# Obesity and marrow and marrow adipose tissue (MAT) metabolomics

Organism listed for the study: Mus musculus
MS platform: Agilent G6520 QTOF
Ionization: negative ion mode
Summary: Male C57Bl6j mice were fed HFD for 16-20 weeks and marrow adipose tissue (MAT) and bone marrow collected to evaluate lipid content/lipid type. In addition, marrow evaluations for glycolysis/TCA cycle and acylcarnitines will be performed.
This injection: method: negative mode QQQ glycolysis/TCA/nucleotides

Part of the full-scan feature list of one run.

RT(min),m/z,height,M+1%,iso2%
10.14,913.648,2.1e3,-,-
10.14,468.858,1.6e3,-,-
10.16,450.817,5.0e3,-,-
10.16,344.852,4.5e3,-,-
10.16,164.979,4.1e3,-,-
10.16,934.642,2.1e3,-,-
10.17,606.787,3.1e3,-,-
10.17,788.679,3.1e3,-,-
10.17,722.709,2.3e3,-,-
10.19,622.757,4.1e3,-,-
10.19,346.849,3.0e3,-,-
10.19,810.702,1.7e3,-,-
10.21,577.485,6.4e3,-,-
10.21,304.859,4.9e3,-,-
10.21,306.856,3.3e3,-,-
10.22,516.791,5.8e3,-,-
10.22,266.020,5.1e3,21,-
10.22,452.814,3.5e3,-,-
10.22,840.660,1.9e3,-,-
10.22,494.823,1.8e3,-,-
10.22,288.239,1.7e3,-,-
10.24,556.788,4.4e3,-,-
10.24,624.756,2.9e3,-,-
10.24,402.811,2.2e3,-,-
10.24,510.774,2.1e3,-,-
10.27,287.232,2.3e3,-,-
10.29,518.788,3.7e3,-,-
10.29,840.756,1.8e3,-,-
10.31,122.968,5.7e3,-,-
10.31,238.887,3.9e3,-,-
10.31,529.429,2.5e3,-,-
10.31,404.808,2.0e3,-,-
10.31,286.225,2.0e3,-,-
10.32,412.821,3.7e3,-,-
10.32,288.890,3.7e3,-,-
10.32,924.671,2.0e3,-,-
10.32,686.791,1.6e3,-,-
10.34,176.985,5.7e3,-,-
10.34,604.319,4.4e3,34,-
10.34,508.777,2.0e3,-,-
10.34,616.743,2.0e3,-,-
10.34,971.623,1.6e3,-,-
10.36,354.862,4.0e3,-,-
10.36,404.810,1.8e3,-,-
10.36,700.736,1.8e3,-,-
10.36,227.203,1.6e3,-,-
10.36,724.730,1.6e3,-,-
10.39,574.460,4.0e3,-,-
10.39,680.719,2.4e3,-,-
10.42,576.749,2.8e3,-,-
10.42,182.925,2.4e3,-,-
10.44,574.751,2.6e3,-,-
10.46,297.246,4.9e3,42,-
10.46,264.928,2.6e3,-,-
10.46,1088.605,1.6e3,-,-
10.49,180.928,6.2e3,-,-
10.49,470.780,2.4e3,-,-
10.49,460.247,1.8e3,-,-
10.49,617.478,1.7e3,-,-
10.52,549.455,3.0e3,45,-
10.52,531.444,1.7e3,-,-
10.59,245.068,2.4e3,-,-
10.62,162.961,5.4e3,-,-
10.64,692.804,1.6e3,-,-
10.65,501.398,3.2e3,-,-
10.65,846.768,2.7e3,-,-
10.65,728.736,2.4e3,-,-
10.65,228.989,2.0e3,-,-
10.65,664.753,1.6e3,-,-
10.67,634.842,2.9e3,-,-
10.67,740.792,1.8e3,-,-
10.67,427.018,1.5e3,-,-
10.69,952.722,2.1e3,-,-
10.69,656.829,2.1e3,-,-
10.69,762.792,1.6e3,-,-
10.70,268.928,5.6e3,-,-
10.70,194.047,2.5e3,-,-
10.70,169.023,2.4e3,-,-
10.70,1010.693,1.5e3,-,-
10.72,564.865,2.5e3,-,-
10.72,730.731,2.0e3,-,-
10.72,566.796,1.9e3,-,-
10.72,528.873,1.9e3,-,-
10.75,752.763,1.9e3,-,-
10.75,566.789,1.7e3,-,-
10.77,376.227,3.9e3,24,-
10.79,164.983,2.9e3,-,-
10.79,296.237,2.8e3,-,-
10.79,579.496,2.0e3,-,-
10.79,874.679,1.7e3,-,-
10.82,558.780,2.2e3,-,-
10.82,388.859,1.8e3,-,-
10.85,468.859,1.7e3,-,-
10.87,547.440,1.7e3,-,-
10.89,882.690,1.6e3,-,-
10.90,220.920,2.4e3,-,-
10.92,280.897,2.9e3,-,-
10.92,614.745,1.7e3,-,-
10.94,306.936,2.1e3,-,-
10.94,364.815,1.7e3,-,-
10.95,426.854,2.5e3,-,-
10.97,574.752,1.9e3,-,-
10.97,362.818,1.7e3,-,-
11.00,834.711,1.7e3,-,-
11.00,460.818,1.7e3,-,-
11.02,224.980,4.9e3,-,-
11.02,540.437,2.5e3,-,-
11.02,164.984,2.3e3,-,-
11.02,566.793,1.7e3,-,-
11.02,858.731,1.5e3,-,-
11.04,521.423,3.4e3,-,-
11.05,546.835,2.1e3,-,-
11.05,586.837,1.6e3,-,-
11.05,692.815,1.6e3,-,-
11.07,539.433,6.1e3,-,-
11.07,228.991,2.7e3,-,-
11.07,492.826,2.3e3,-,-
11.07,400.926,2.2e3,-,-
11.07,656.829,2.1e3,-,-
11.07,550.859,1.8e3,38,-
11.07,350.212,1.7e3,-,-
11.09,357.033,6.3e3,17,-
11.09,400.992,1.8e3,-,-
11.09,96.021,1.6e3,-,-
11.10,250.980,2.8e3,-,-
11.10,226.978,2.0e3,-,-
11.10,588.853,1.7e3,-,-
11.10,290.972,1.7e3,-,-
11.12,495.408,5.6e3,33,-
11.12,473.366,5.0e3,36,-
11.12,306.932,2.3e3,-,-
11.12,193.038,2.0e3,-,-
11.12,564.866,2.0e3,-,-
11.12,567.465,2.0e3,-,-
11.12,294.969,1.6e3,-,-
11.14,540.906,2.0e3,-,-
11.15,646.809,1.6e3,-,-
11.17,720.899,2.0e3,73,-
11.19,256.238,3.3e3,-,-
11.22,511.401,2.3e3,47,-
11.23,824.730,2.2e3,-,-
11.23,576.748,1.6e3,-,-
11.25,718.765,1.9e3,-,-
11.27,519.408,4.0e3,-,-
11.27,564.876,1.8e3,-,-
11.27,428.852,1.6e3,-,-
11.28,518.395,1.7e3,-,-
11.28,198.967,1.6e3,-,-
11.30,189.039,6.5e3,9,33
11.30,503.412,2.7e3,-,-
11.30,604.791,2.5e3,-,-
11.30,670.762,1.7e3,-,-
11.30,498.899,1.6e3,-,-
11.32,239.083,4.5e3,-,-
11.32,305.024,2.3e3,-,-
11.32,816.720,2.0e3,-,-
11.32,834.697,1.9e3,-,-
11.33,517.393,3.4e3,-,-
11.35,710.753,2.9e3,-,-
11.35,604.800,2.5e3,-,-
11.35,520.410,1.6e3,-,-
11.37,189.042,6.5e3,-,-
11.37,493.392,6.0e3,34,-
11.37,475.381,3.6e3,31,-
11.37,574.748,1.8e3,-,-
11.38,240.884,2.8e3,-,-
11.38,284.269,2.7e3,-,-
11.38,213.087,2.4e3,-,-
11.42,279.616,3.9e3,34,-
11.43,509.387,1.9e3,31,-
11.43,492.380,1.8e3,-,-
11.45,662.749,2.2e3,-,-
11.47,467.360,3.7e3,-,-
11.47,164.979,2.4e3,-,-
11.47,222.164,2.1e3,38,-
11.48,491.376,5.3e3,-,-
11.48,477.394,1.9e3,-,-
11.53,239.086,1.8e3,-,-
11.57,538.422,3.8e3,-,-
11.57,548.278,2.2e3,-,-
11.58,489.360,2.7e3,-,-
11.58,559.400,1.6e3,-,-
11.60,604.792,2.0e3,-,-
11.60,259.006,1.5e3,-,-
11.62,547.778,3.5e3,-,-
11.62,443.319,2.0e3,41,-
11.63,280.623,6.8e3,41,-
11.63,448.354,3.7e3,-,-
11.65,333.064,1.9e3,-,-
11.65,232.061,1.7e3,-,-
11.67,240.885,2.6e3,-,-
11.67,247.035,2.3e3,-,-
11.67,535.403,1.9e3,-,-
11.67,410.906,1.6e3,-,-
11.70,259.009,1.9e3,-,-
11.72,465.361,4.9e3,-,-
11.72,483.369,1.7e3,-,-
11.73,205.054,3.2e3,-,-
11.73,269.065,3.0e3,-,-
11.73,433.333,2.5e3,-,-
